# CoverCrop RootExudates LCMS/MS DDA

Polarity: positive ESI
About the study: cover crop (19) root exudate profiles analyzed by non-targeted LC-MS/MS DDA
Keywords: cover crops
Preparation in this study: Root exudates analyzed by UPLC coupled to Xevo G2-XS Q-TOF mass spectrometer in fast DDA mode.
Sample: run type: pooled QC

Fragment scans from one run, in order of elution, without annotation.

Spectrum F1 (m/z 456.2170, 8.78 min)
(123.1227 8065)
(134.0712 4559)
(161.1004 5960)
(231.1403 7994)
(245.1599 5028)
(255.0921 7599)
(263.1104 5727)
(272.1557 4908)
(273.1502 7599)
(287.1659 5611)
(291.1695 5028)
(305.1700 5727)
(347.1926 7719)
(375.1656 6547)
(393.2308 5028)
(424.2707 5028)
(438.2720 5145)
(456.2141 10000)

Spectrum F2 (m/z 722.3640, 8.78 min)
(278.1299 138)
(353.2390 123)
(377.3100 282)
(425.2366 147)
(503.7546 193)
(558.7917 203)
(562.3050 10000)
(562.8071 6372)
(563.0939 184)
(563.3112 1506)
(563.8165 160)
(641.2809 396)
(641.3055 157)
(655.5999 129)
(691.3739 129)
(694.3828 762)
(694.8861 300)
(704.4594 163)

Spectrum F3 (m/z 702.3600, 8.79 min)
(105.0704 2464)
(105.0782 10000)
(131.0834 2137)
(133.0839 6349)
(146.0903 1594)
(155.1009 1768)
(199.1234 3188)
(221.1416 2318)
(225.1298 1667)
(269.1595 1740)
(307.1854 2427)
(323.1616 1594)
(518.3281 1884)
(584.8137 2427)
(663.2579 2101)
(663.2944 2174)
(680.3430 4602)
(699.6970 1774)

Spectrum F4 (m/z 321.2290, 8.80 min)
(89.0616 3093)
(124.1186 1832)
(127.0563 1382)
(128.1205 1171)
(143.0861 10000)
(145.1040 1202)
(155.0851 2554)
(157.1001 1171)
(166.0814 1892)
(171.0835 1622)
(181.1047 7485)
(185.1298 2325)
(185.1361 1467)
(199.1137 5317)
(213.1252 2047)
(213.1354 2644)
(269.1967 1562)
(287.2092 1622)

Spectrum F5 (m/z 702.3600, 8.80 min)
(105.0669 496)
(124.0862 865)
(133.0853 2323)
(133.0929 1285)
(177.1143 1045)
(199.1283 916)
(221.1377 746)
(221.1455 645)
(269.1696 496)
(283.1774 812)
(319.2234 496)
(359.1596 676)
(394.7560 665)
(578.6969 528)
(579.1911 517)
(657.3782 623)
(683.0129 454)
(702.3694 10000)

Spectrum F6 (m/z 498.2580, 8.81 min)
(105.0665 5821)
(105.0726 3765)
(114.0564 3449)
(133.0859 4241)
(177.1066 7740)
(188.1060 3870)
(198.0890 3699)
(226.1131 10000)
(306.1606 3280)
(399.9731 3952)
(408.1754 3449)
(429.7744 4458)
(437.2659 3532)
(457.1783 3532)
(481.2777 3952)

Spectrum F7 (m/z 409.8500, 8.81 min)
(105.0725 5195)
(174.0756 4285)
(183.0867 8052)
(189.0452 4934)
(199.0336 6753)
(215.0737 4675)
(219.1043 4285)
(231.1315 4675)
(233.0708 10000)
(277.0932 5322)
(284.1344 5195)
(293.1538 5195)
(306.1528 5845)
(329.2202 4155)
(335.7276 5845)
(352.1933 4155)
(394.2691 4285)
(403.2098 6494)

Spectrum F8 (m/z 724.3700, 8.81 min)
(133.0878 1467)
(175.0976 228)
(177.1130 321)
(199.1270 327)
(221.1382 541)
(225.1234 187)
(265.1573 287)
(269.1571 274)
(269.1726 187)
(456.2442 220)
(572.2781 341)
(629.3629 187)
(634.3358 187)
(642.8166 207)
(643.3398 240)
(661.4193 754)
(694.8613 381)
(724.3799 10000)

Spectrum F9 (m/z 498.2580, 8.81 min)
(89.0587 4065)
(103.0536 1469)
(105.0726 10000)
(141.0700 1469)
(144.0811 5304)
(177.1183 1591)
(199.1727 1387)
(211.1208 2774)
(226.1201 3727)
(291.1598 1550)
(310.8279 1469)
(375.1622 1918)
(397.1429 1836)
(425.1852 1673)
(425.2211 1632)
(439.1724 1509)
(453.2705 1795)
(458.0742 1591)

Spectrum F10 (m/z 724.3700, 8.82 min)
(133.0788 2135)
(133.0851 2117)
(155.1064 3390)
(177.1068 2093)
(207.0697 1382)
(221.1395 1674)
(225.1295 2748)
(324.1593 1549)
(512.1699 1758)
(546.3430 2093)
(564.5645 1799)
(576.3542 1465)
(604.1902 2929)
(614.8093 1465)
(665.0002 3432)
(675.9446 1591)
(683.2821 1799)
(724.3616 10000)

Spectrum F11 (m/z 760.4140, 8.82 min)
(133.0921 51)
(537.6714 64)
(558.4825 58)
(591.6943 64)
(603.3224 131)
(603.8290 77)
(628.3651 55)
(670.2897 77)
(760.4207 10000)

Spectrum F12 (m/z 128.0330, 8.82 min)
(75.0311 216)
(77.0362 362)
(78.0476 2552)
(101.0391 543)
(102.0479 10000)
(103.0509 240)
(103.0575 171)
(126.0461 1314)
(126.0554 536)

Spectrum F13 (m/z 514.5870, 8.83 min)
(105.0767 5385)
(111.0497 6155)
(139.1160 4872)
(206.1150 4872)
(210.1460 4742)
(231.0299 4872)
(235.1716 6280)
(257.1969 3718)
(259.0523 4742)
(351.1312 6025)
(373.0915 3975)
(410.2875 5640)
(427.2918 6410)
(429.1656 10000)
(433.1054 4742)
(463.7186 5895)
(475.3351 4872)
(497.2904 8205)

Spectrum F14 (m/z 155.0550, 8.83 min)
(53.0386 405)
(77.0427 1501)
(89.0391 627)
(115.0582 6929)
(116.0595 1388)
(116.0696 326)
(127.0504 3052)
(127.0589 5093)
(128.0625 9844)
(128.0712 2534)
(129.0695 1523)
(139.0566 461)
(141.0659 332)
(151.0557 691)
(152.0585 1472)
(152.0647 2032)
(152.0741 841)
(153.0712 10000)

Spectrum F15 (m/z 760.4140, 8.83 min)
(133.0862 65)
(199.1307 53)
(302.1974 90)
(406.1907 69)
(651.3663 75)
(760.4199 10000)

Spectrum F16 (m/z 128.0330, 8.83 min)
(65.0408 159)
(77.0393 511)
(78.0458 1131)
(78.0513 693)
(102.0478 10000)
(103.0481 513)
(103.0549 407)
(125.0446 153)
(126.0457 759)

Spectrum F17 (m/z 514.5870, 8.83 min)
(97.0668 6711)
(198.0627 4427)
(198.1022 5712)
(205.1413 8141)
(333.1827 5712)
(351.0793 6711)
(392.1601 7536)
(397.2019 5999)
(398.2848 4572)
(399.8328 4713)
(400.2664 4427)
(431.8473 6141)
(442.3056 4572)
(473.2547 8103)
(485.4660 7284)
(489.7867 5000)
(492.7509 5428)
(496.2661 10000)

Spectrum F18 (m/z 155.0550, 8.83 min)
(62.0180 307)
(77.0374 773)
(99.0753 576)
(101.0477 294)
(115.0558 8315)
(126.0535 1202)
(127.0552 9980)
(128.0630 10000)
(129.0663 1342)
(129.0728 1343)
(129.0796 638)
(141.0635 307)
(150.0549 417)
(151.0581 1655)
(152.0591 2161)
(152.0690 3274)
(153.0671 6997)
(153.0755 3406)

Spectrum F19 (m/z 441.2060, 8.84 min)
(95.0860 2851)
(156.0649 2297)
(185.1283 3327)
(201.0635 2613)
(211.1199 2930)
(229.1174 3382)
(229.1291 10000)
(248.0676 3011)
(273.1547 2376)
(273.2231 2772)
(311.2176 2455)
(315.2654 2772)
(320.8817 2613)
(343.1433 2851)
(353.2213 2218)
(422.1073 3090)
(424.2654 2376)
(441.2002 7355)

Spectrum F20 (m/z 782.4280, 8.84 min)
(133.0869 80)
(155.0975 78)
(242.0732 65)
(315.2006 67)
(349.1926 54)
(411.2189 56)
(504.3028 54)
(511.2844 56)
(539.2318 65)
(558.3245 56)
(625.8417 176)
(628.3300 65)
(629.3378 56)
(642.6012 61)
(653.3452 65)
(701.2314 54)
(737.2665 104)
(782.4328 10000)

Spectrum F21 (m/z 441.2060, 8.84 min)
(123.1259 4047)
(133.0899 7084)
(147.0529 4047)
(149.1453 9249)
(229.1264 7516)
(230.1201 10000)
(245.1172 4193)
(253.1443 5494)
(271.1368 5348)
(273.1358 4771)
(287.2114 5929)
(317.2088 5637)
(318.8124 4482)
(343.1188 4193)
(352.2687 7808)
(353.2335 4482)
(356.7172 5494)
(401.1084 4193)

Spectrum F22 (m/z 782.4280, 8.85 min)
(133.0841 116)
(207.0629 114)
(365.2148 99)
(383.1144 74)
(470.3296 121)
(483.1460 67)
(517.1928 74)
(541.1976 74)
(577.2859 67)
(583.5452 129)
(625.3431 99)
(625.8380 107)
(636.3091 72)
(667.3188 84)
(681.3812 134)
(684.3890 198)
(743.2606 69)
(782.4330 10000)

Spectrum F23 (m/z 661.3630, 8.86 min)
(89.0615 3074)
(105.0687 3704)
(105.0771 2072)
(121.0662 8618)
(131.0861 2126)
(133.0868 4250)
(143.0822 1713)
(144.0769 10000)
(147.0809 4531)
(166.0872 3730)
(177.1136 5386)
(188.1072 3225)
(194.1338 2155)
(234.1234 4443)
(269.1562 3269)
(567.3132 1630)
(613.3555 3040)
(661.3571 5903)

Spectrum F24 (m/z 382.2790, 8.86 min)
(85.1068 2009)
(89.0564 1477)
(89.0621 2700)
(100.1093 1050)
(101.1228 1096)
(123.0868 1073)
(133.0869 2191)
(203.1431 1963)
(213.1324 2168)
(231.1339 2837)
(231.1415 10000)
(240.1510 1506)
(241.1377 1781)
(263.1646 3127)
(291.1631 1049)
(291.1760 1165)
(341.2290 1119)
(343.1332 1301)

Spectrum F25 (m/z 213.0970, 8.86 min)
(89.9082 897)
(95.0860 1127)
(127.0610 939)
(128.0624 9556)
(129.0669 2295)
(141.0764 1836)
(142.0829 1815)
(143.0800 2708)
(143.0895 10000)
(154.0811 1022)
(155.0840 1670)
(165.0658 927)
(165.0758 1503)
(171.0769 1377)
(172.0876 1440)
(180.0944 897)
(183.0806 1064)
(183.0891 1377)

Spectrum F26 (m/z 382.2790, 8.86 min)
(73.0651 742)
(89.0620 4546)
(89.0691 866)
(107.0902 781)
(119.0832 859)
(133.0679 1107)
(133.0840 1219)
(175.1527 886)
(189.1294 1459)
(203.1414 3809)
(213.1255 794)
(213.1366 1133)
(219.1339 833)
(231.1397 10000)
(241.1148 742)
(245.2394 925)
(259.1241 707)
(263.1670 1522)

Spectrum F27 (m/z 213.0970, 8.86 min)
(70.9812 1191)
(127.0538 1059)
(128.0651 10000)
(129.0662 1615)
(130.0715 1086)
(141.0674 3062)
(141.0785 1203)
(142.0853 1357)
(143.0822 4717)
(143.0907 5396)
(144.0893 1721)
(145.1027 1006)
(156.0927 1139)
(165.0698 1429)
(183.0787 1416)
(183.0875 2686)
(183.1130 1191)
(195.1128 1086)

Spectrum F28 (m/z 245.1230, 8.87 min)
(127.0567 1158)
(128.0620 5962)
(128.0688 2341)
(129.0690 1401)
(130.9688 313)
(141.0696 407)
(142.0850 961)
(143.0840 10000)
(143.0906 5356)
(144.0892 772)
(155.0797 860)
(155.0880 736)
(156.0960 657)
(157.1060 428)
(162.0014 386)
(171.0856 407)
(204.1760 657)
(231.1043 1232)

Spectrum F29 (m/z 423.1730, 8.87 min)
(105.0697 4483)
(197.1408 9829)
(221.1141 6379)
(231.1366 10000)
(247.1881 5000)
(261.1407 5671)
(279.2188 7243)
(303.1445 5344)
(319.2354 5861)
(323.1883 5520)
(342.1539 6554)
(379.1939 6554)
(382.1488 6896)
(383.2351 4829)
(395.2013 8448)
(406.3492 7760)
(414.1738 6725)
(423.1714 6725)

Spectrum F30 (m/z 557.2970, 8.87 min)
(89.0613 1326)
(105.0710 1002)
(133.0880 1885)
(177.1109 1149)
(207.0707 942)
(234.1244 972)
(271.2209 1178)
(305.0959 1443)
(319.2467 1855)
(335.1858 972)
(389.1856 3210)
(467.2724 1591)
(475.1868 942)
(486.3293 1443)
(510.1279 1060)
(516.3021 1178)
(540.3030 1149)
(557.2976 10000)

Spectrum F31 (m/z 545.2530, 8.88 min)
(149.0301 4290)
(177.0942 1357)
(206.1642 1663)
(207.0655 3238)
(265.0934 1951)
(265.1088 10000)
(321.2088 2012)
(321.2228 1619)
(350.6982 2012)
(358.3944 1576)
(414.1718 1444)
(419.2122 2625)
(422.7114 1488)
(478.6677 1444)
(487.2377 2407)
(490.1651 1751)
(499.1121 1444)
(528.2565 1444)

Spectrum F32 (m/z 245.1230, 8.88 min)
(91.0612 301)
(127.0554 617)
(128.0623 3398)
(129.0635 395)
(129.0707 676)
(129.0767 1213)
(141.0712 360)
(142.0779 640)
(143.0874 10000)
(144.0896 617)
(155.0871 1360)
(158.1054 831)
(170.1085 342)
(171.1152 301)
(184.1213 316)
(186.1340 506)
(228.1794 294)
(231.1043 1272)

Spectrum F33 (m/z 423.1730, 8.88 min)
(109.1042 7058)
(110.0338 5684)
(112.9916 10000)
(135.0876 5489)
(145.0691 5489)
(159.1169 8431)
(166.0854 5489)
(210.0877 6500)
(214.1574 5684)
(243.0696 5293)
(251.1504 5684)
(256.1253 6075)
(265.1677 7449)
(301.1353 8236)
(331.2978 8627)
(343.1324 6667)
(367.1956 8627)
(391.3275 5880)

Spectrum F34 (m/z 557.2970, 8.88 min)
(123.0887 3637)
(133.0869 4466)
(161.1470 9011)
(207.0673 6863)
(236.1377 2563)
(249.1703 2399)
(269.0560 2729)
(303.1092 3391)
(335.1595 4549)
(383.1473 2647)
(422.3051 2729)
(452.3540 2150)
(479.2524 3060)
(506.8543 2150)
(517.1801 3309)
(539.3007 4383)
(540.2989 2481)
(557.2964 10000)

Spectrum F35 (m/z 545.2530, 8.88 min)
(65.0430 2545)
(89.0652 2704)
(107.0944 2782)
(133.0654 2623)
(154.0620 2464)
(177.1227 4134)
(206.1968 2545)
(265.0991 3758)
(265.1119 10000)
(281.1663 2863)
(321.2082 7077)
(347.1740 4691)
(379.2612 6996)
(401.2834 3579)
(405.2260 2623)
(467.3282 2704)
(485.2721 7869)
(501.3043 2704)

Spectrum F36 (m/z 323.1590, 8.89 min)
(122.1108 799)
(143.0873 6079)
(144.0908 10000)
(147.1260 944)
(157.0955 1066)
(175.1544 896)
(182.1017 1891)
(185.1052 944)
(185.1376 1671)
(200.1137 872)
(203.1344 969)
(203.1453 2615)
(213.1171 1018)
(214.1347 1385)
(231.1390 1864)
(281.1985 944)
(288.1360 944)
(306.1547 1017)

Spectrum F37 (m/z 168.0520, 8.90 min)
(84.9627 616)
(86.9595 300)
(93.0565 285)
(113.0354 330)
(124.0680 270)
(125.0369 315)
(127.0528 10000)
(127.0605 8003)
(128.0604 1021)
(141.0654 659)
(141.0741 828)
(143.0737 270)
(152.0566 270)
(152.0641 375)
(153.0694 1921)
(154.0748 270)
(154.0846 1854)
(166.0647 300)

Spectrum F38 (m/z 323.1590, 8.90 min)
(95.0896 2571)
(107.0722 3708)
(107.0836 1953)
(123.0826 3015)
(129.0747 2422)
(143.0882 10000)
(144.0888 9038)
(147.1185 2720)
(156.0910 4053)
(178.0938 2026)
(182.1076 2917)
(184.0905 2224)
(200.1153 7266)
(203.1422 5312)
(213.1265 2175)
(231.1416 5142)
(236.1080 2522)
(248.2458 1829)

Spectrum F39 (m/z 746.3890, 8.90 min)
(222.8804 96)
(286.0767 172)
(310.1864 88)
(343.1826 134)
(402.3741 93)
(413.3163 137)
(460.1317 99)
(461.1139 96)
(562.7854 120)
(603.9692 140)
(624.6585 79)
(707.2871 108)
(711.1210 82)
(717.3870 149)
(724.3621 362)
(724.3929 187)
(724.8785 403)
(746.3992 10000)

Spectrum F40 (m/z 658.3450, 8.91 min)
(229.0471 3391)
(256.1568 2204)
(322.1023 2034)
(381.1631 2798)
(387.1507 2204)
(387.2624 3391)
(419.1751 2034)
(451.2151 2373)
(511.7076 2543)
(513.8069 2119)
(514.9138 2034)
(597.6976 2204)
(601.8525 2458)
(613.2239 10000)
(617.0569 2204)
(636.3021 2034)
(640.6351 4407)
(641.3050 4663)

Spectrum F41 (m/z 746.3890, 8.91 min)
(89.0582 2463)
(147.0858 1608)
(353.2327 1960)
(370.1832 2764)
(435.2358 2262)
(542.2708 2412)
(550.6270 2211)
(604.8770 2211)
(605.2419 1659)
(606.3072 3116)
(626.9214 1809)
(634.3316 2211)
(646.0919 2664)
(700.4140 3920)
(701.0862 1759)
(704.3860 1709)
(707.2714 2865)
(724.3772 10000)

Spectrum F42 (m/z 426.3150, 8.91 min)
(85.1002 1287)
(89.0592 10000)
(89.0679 2781)
(100.1174 892)
(107.0898 1785)
(129.0622 1038)
(133.0877 5459)
(134.0838 830)
(156.1812 1183)
(177.1095 852)
(232.1080 830)
(239.1637 1245)
(301.0763 975)
(345.1491 1121)
(345.1709 1909)
(348.2943 996)
(365.2959 830)
(385.2408 1017)

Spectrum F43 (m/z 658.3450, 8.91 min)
(81.0752 6884)
(117.0796 5976)
(175.1125 4288)
(195.1213 4936)
(200.1205 5584)
(277.1465 7016)
(307.2363 4808)
(315.1979 4288)
(324.7064 4288)
(326.2427 4676)
(359.2374 4416)
(365.1421 6884)
(471.3115 4808)
(573.0283 4416)
(585.2536 4936)
(600.4105 10000)
(611.3046 8055)
(623.4038 8055)

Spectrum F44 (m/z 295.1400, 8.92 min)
(79.0492 660)
(95.0835 697)
(109.1054 1046)
(119.0125 753)
(149.0367 881)
(167.0371 771)
(209.0951 10000)
(210.0965 1694)
(210.1029 2849)
(211.1126 1211)
(240.1048 605)
(253.1723 642)
(255.2023 917)
(263.0864 605)
(266.1899 917)
(277.1552 844)
(277.1682 1321)
(278.1843 1138)

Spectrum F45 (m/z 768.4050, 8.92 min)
(207.0656 182)
(331.1880 182)
(358.1583 182)
(409.2912 182)
(489.2997 188)
(514.9551 303)
(519.9752 370)
(615.8168 182)
(670.7318 176)
(686.3135 232)
(702.3516 188)
(723.2749 359)
(732.3690 188)
(738.3936 199)
(746.3988 518)
(746.8831 309)
(757.3868 529)
(768.4103 10000)

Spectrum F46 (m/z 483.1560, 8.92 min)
(157.1276 252)
(178.1284 322)
(200.0532 231)
(213.2413 210)
(235.1633 280)
(251.1421 233)
(286.1555 224)
(295.1710 10000)
(296.1758 2273)
(317.1514 2034)
(331.1882 349)
(349.1909 475)
(360.1850 252)
(361.1358 530)
(361.1470 513)
(437.2776 273)
(443.2580 335)
(463.7220 273)

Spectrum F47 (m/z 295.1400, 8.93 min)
(91.0574 999)
(95.0904 813)
(105.0681 1937)
(106.0723 909)
(143.0432 1178)
(163.1154 1613)
(181.0702 813)
(181.1077 1077)
(183.0767 981)
(185.1190 1100)
(209.0985 10000)
(210.1097 1328)
(225.0946 1196)
(231.1098 2057)
(235.1492 837)
(236.1649 1339)
(262.1404 789)
(277.1639 3730)

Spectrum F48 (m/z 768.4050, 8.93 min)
(133.0863 8986)
(199.1180 6533)
(207.0759 8372)
(253.1720 5103)
(269.1595 8986)
(368.1609 6941)
(413.1308 10000)
(419.2145 5309)
(427.2119 7143)
(539.3489 9390)
(545.3357 6125)
(569.2188 6941)
(583.2341 8372)
(686.2933 8372)
(746.8867 6125)
(749.4662 7960)
(753.8620 5511)
(764.0682 8372)

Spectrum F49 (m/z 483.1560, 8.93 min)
(207.1460 494)
(268.7112 405)
(273.1391 831)
(277.1781 405)
(288.0710 461)
(295.1709 10000)
(296.1800 494)
(317.1405 410)
(317.1532 922)
(327.2178 461)
(344.1628 618)
(357.1523 573)
(358.1601 1157)
(361.1252 472)
(361.1431 450)
(394.2417 551)
(425.1092 416)
(442.2599 618)

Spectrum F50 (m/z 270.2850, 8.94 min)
(71.0919 956)
(93.0720 826)
(95.0860 632)
(105.0747 1037)
(109.0994 3128)
(137.1312 778)
(145.0884 696)
(171.1042 1491)
(185.1299 962)
(186.1023 729)
(196.1132 670)
(199.1396 1296)
(200.1050 770)
(200.1152 2562)
(213.1677 1134)
(214.1234 10000)
(226.1655 778)
(252.1771 1488)

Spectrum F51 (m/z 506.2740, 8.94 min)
(231.1378 2908)
(259.1381 1061)
(291.1649 10000)
(319.1547 8169)
(319.1664 2151)
(320.1611 1680)
(323.1856 3733)
(337.1714 2092)
(351.1756 6528)
(351.1904 5854)
(352.1859 1465)
(355.2087 1260)
(365.2041 1276)
(369.2333 1292)
(383.2159 1664)
(397.2238 1202)
(397.2414 1400)
(446.2742 1384)

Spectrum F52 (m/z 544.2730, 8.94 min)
(114.0906 4794)
(119.0850 3974)
(129.0587 4520)
(161.0685 4794)
(174.1388 4657)
(193.0859 4933)
(207.0663 8221)
(211.1177 10000)
(245.1046 8355)
(265.1108 6302)
(272.1347 7535)
(346.6953 4794)
(373.2290 4384)
(403.1430 6436)
(420.1656 4110)
(493.7630 4520)
(508.5814 4384)
(524.6104 4110)

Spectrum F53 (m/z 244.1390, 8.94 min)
(128.0596 224)
(134.0787 258)
(141.0735 384)
(142.0648 239)
(143.0863 251)
(156.0938 189)
(163.1591 264)
(173.0789 214)
(173.0954 251)
(175.1138 214)
(187.1022 5874)
(188.1127 253)
(202.1154 245)
(212.1439 233)
(214.1240 10000)
(215.1253 233)
(229.1436 2350)
(229.1554 1699)

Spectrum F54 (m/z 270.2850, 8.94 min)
(71.0876 3664)
(85.1036 5197)
(95.0926 8577)
(107.0858 4101)
(109.0980 3898)
(109.1036 3062)
(147.0750 2795)
(159.0838 3540)
(161.1304 3664)
(172.1148 2733)
(185.1173 3540)
(187.1112 2919)
(189.0180 5530)
(199.1022 3183)
(212.1450 4785)
(213.1406 2795)
(214.1220 6978)
(241.0943 10000)

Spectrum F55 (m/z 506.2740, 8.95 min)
(245.1264 1680)
(259.1287 2739)
(263.1707 1680)
(291.1618 9492)
(292.1781 1578)
(302.1027 1904)
(305.1396 3835)
(305.1811 4487)
(319.1555 10000)
(323.1883 2539)
(333.1748 5825)
(337.1663 2482)
(351.1723 2002)
(351.1841 6099)
(352.1955 3621)
(365.1934 2839)
(398.2390 1730)
(470.3034 1630)

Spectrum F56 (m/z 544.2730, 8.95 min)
(209.1458 5196)
(221.1204 4179)
(239.1804 3501)
(248.1398 3840)
(253.0700 3389)
(272.1365 4857)
(279.1290 4293)
(296.1795 3501)
(309.6620 3389)
(327.2264 6324)
(360.1922 9151)
(376.1114 4743)
(392.2219 10000)
(420.2118 3815)
(429.2632 5421)
(473.3548 4857)
(484.1997 4293)
(522.3222 3389)

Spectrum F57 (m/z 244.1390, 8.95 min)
(102.9459 519)
(129.0168 786)
(143.0816 564)
(156.0960 534)
(168.0893 652)
(172.0805 786)
(173.0763 544)
(186.1038 652)
(186.9985 534)
(187.0980 3406)
(187.1075 1044)
(212.1452 697)
(214.1272 10000)
(215.1168 1076)
(215.1275 2098)
(226.1711 771)
(229.1474 5449)
(230.1451 564)

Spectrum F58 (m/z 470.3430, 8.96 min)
(71.0885 1024)
(85.1009 868)
(89.0595 8442)
(89.0684 4072)
(117.0880 778)
(127.1505 1498)
(133.0848 10000)
(133.0947 3330)
(137.9183 702)
(171.1751 1877)
(177.1132 2656)
(215.1992 797)
(229.1406 1953)
(271.1903 797)
(297.0442 967)
(302.1603 702)
(385.1189 721)
(388.1825 1353)

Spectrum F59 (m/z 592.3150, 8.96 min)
(322.2896 331)
(359.1821 562)
(363.2162 325)
(387.1820 2207)
(391.2146 1261)
(419.2089 4670)
(420.2129 698)
(423.2342 891)
(433.2251 301)
(451.2352 10000)
(452.2378 1548)
(455.2659 576)
(455.2844 609)
(456.2907 471)
(465.2646 437)
(515.2700 367)
(515.2922 1184)
(592.3088 908)

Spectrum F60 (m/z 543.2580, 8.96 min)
(155.0903 3252)
(209.1290 3716)
(229.0551 3982)
(327.1651 5640)
(331.1901 7368)
(341.1968 4182)
(359.1801 4739)
(359.1955 7070)
(387.1700 6836)
(387.1840 4380)
(388.1819 6304)
(391.2084 3784)
(412.2142 4712)
(419.2149 3186)
(420.2104 3186)
(420.2234 3708)
(444.0746 3916)
(543.2610 10000)

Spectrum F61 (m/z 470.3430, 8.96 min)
(71.0821 658)
(71.0872 851)
(85.0963 593)
(85.1039 984)
(89.0541 3127)
(89.0605 10000)
(127.1481 606)
(133.0865 5977)
(133.0931 1716)
(151.1133 608)
(171.1738 972)
(177.1113 767)
(177.1185 601)
(193.0676 1459)
(215.2070 866)
(344.1955 684)
(354.2501 684)
(430.2609 714)

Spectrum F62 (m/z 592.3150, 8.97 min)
(387.1754 1197)
(387.1881 873)
(388.1849 364)
(391.2112 720)
(419.2083 5039)
(420.2109 1477)
(423.2395 844)
(451.2348 10000)
(452.2352 1266)
(455.2648 484)
(455.2791 422)
(483.2611 836)
(484.2524 373)
(515.2756 641)
(515.2983 1021)
(516.2988 608)
(543.2877 451)
(592.3074 898)

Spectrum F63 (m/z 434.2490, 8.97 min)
(205.1606 2383)
(215.1444 558)
(233.1550 10000)
(234.1583 839)
(247.1687 289)
(247.1805 297)
(261.1490 821)
(261.1615 433)
(262.1555 405)
(265.1810 5264)
(266.1866 605)
(275.1635 356)
(293.1749 8550)
(294.1793 1487)
(297.2090 2184)
(298.2226 362)
(325.1964 658)
(325.2133 276)

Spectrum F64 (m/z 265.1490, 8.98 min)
(107.0812 2625)
(111.0457 2098)
(121.1005 8122)
(133.1004 2321)
(135.0813 4196)
(135.0912 3035)
(135.1199 6176)
(137.1088 2991)
(149.0238 8128)
(150.1043 3259)
(153.0530 2276)
(159.1204 2143)
(187.1508 7231)
(205.1640 10000)
(222.1253 4016)
(235.1511 3919)
(250.1530 6746)
(250.1644 6155)

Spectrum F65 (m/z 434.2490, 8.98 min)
(205.1598 2401)
(206.1639 225)
(233.1545 10000)
(234.1566 958)
(234.1669 591)
(237.1940 312)
(243.1392 229)
(247.1724 666)
(261.1506 1426)
(265.1809 4758)
(266.1850 322)
(266.1977 423)
(279.1639 262)
(293.1753 7007)
(294.1792 882)
(297.2071 1682)
(325.1994 414)
(357.2252 226)

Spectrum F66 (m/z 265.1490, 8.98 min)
(83.0891 2947)
(98.9937 3299)
(121.1012 7854)
(121.1079 3086)
(133.0977 3612)
(135.1205 3157)
(145.1026 10000)
(149.0232 5053)
(149.0309 3086)
(150.1073 3018)
(163.1219 3825)
(195.1023 3649)
(195.1215 3299)
(205.1625 4140)
(222.1214 5053)
(223.9787 3438)
(235.1283 8633)
(250.1628 6246)

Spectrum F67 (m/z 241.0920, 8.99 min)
(91.0554 10000)
(105.0366 1114)
(105.0671 1653)
(105.0735 1951)
(128.0634 7314)
(129.0705 5620)
(143.0825 2742)
(143.0889 7344)
(155.0882 1482)
(157.0654 2041)
(157.1102 1882)
(171.0778 3687)
(171.0882 3801)
(171.1175 1804)
(172.0888 1572)
(180.0953 1243)
(185.1328 4360)
(213.1330 1075)

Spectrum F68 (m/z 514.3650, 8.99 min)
(71.0848 1230)
(89.0608 7007)
(117.1027 1471)
(127.1549 1283)
(133.0839 5425)
(133.0932 7944)
(149.0291 1364)
(171.1710 1818)
(171.1808 1525)
(177.1126 5991)
(283.1859 1550)
(345.1578 1364)
(351.1298 10000)
(387.1763 2563)
(392.1559 2920)
(419.2042 1230)
(433.1154 1230)
(496.3273 1364)

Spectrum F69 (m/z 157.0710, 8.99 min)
(91.0625 109)
(115.0532 1388)
(115.0604 791)
(127.0539 230)
(127.0647 171)
(128.0661 1580)
(129.0681 363)
(138.1830 109)
(141.0715 10000)
(142.0785 4541)

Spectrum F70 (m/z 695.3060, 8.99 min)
(265.1208 1384)
(341.0397 1892)
(359.1494 1200)
(392.2744 1384)
(395.1341 1338)
(404.3669 1523)
(418.2755 1062)
(466.2387 1523)
(499.6998 1108)
(509.2574 1108)
(610.1921 1108)
(638.1965 1108)
(638.2498 1384)
(645.8082 1707)
(655.1884 1430)
(655.2847 7949)
(655.3085 10000)
(678.2902 1246)

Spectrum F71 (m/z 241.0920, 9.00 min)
(91.0555 10000)
(105.0366 846)
(105.0693 2654)
(105.0762 837)
(128.0626 4050)
(129.0683 3635)
(129.0778 996)
(143.0856 6733)
(155.0895 1071)
(157.0651 1320)
(157.1059 1642)
(165.0715 1139)
(167.0854 949)
(171.0826 4182)
(171.1213 898)
(172.0892 3052)
(180.0928 984)
(185.1357 2285)

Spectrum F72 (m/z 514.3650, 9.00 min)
(85.1020 1659)
(89.0598 8872)
(89.0649 3118)
(97.1061 1101)
(127.1476 2220)
(133.0846 6895)
(134.0896 2493)
(177.1130 2510)
(178.1191 1787)
(235.1349 1047)
(284.1781 1047)
(326.8474 1354)
(351.1317 10000)
(369.1426 1227)
(369.1614 1661)
(392.1621 1523)
(419.2124 1300)
(430.2119 1534)

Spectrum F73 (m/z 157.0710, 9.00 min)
(77.0380 104)
(91.0549 159)
(115.0551 1870)
(115.0619 486)
(116.0550 134)
(127.0506 251)
(127.0642 128)
(128.0632 2329)
(129.0711 1111)
(130.0724 185)
(141.0706 10000)
(142.0781 5991)
(143.0854 198)

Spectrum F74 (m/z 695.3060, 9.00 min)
(166.0931 502)
(255.2392 956)
(285.2031 535)
(322.6732 599)
(359.1696 762)
(390.1440 518)
(403.1213 502)
(403.2273 486)
(411.3153 615)
(419.2141 713)
(589.3776 648)
(650.3599 567)
(655.3006 10000)
(656.3089 810)
(677.3262 567)
(677.3627 502)
(686.3634 794)
(695.3105 4562)
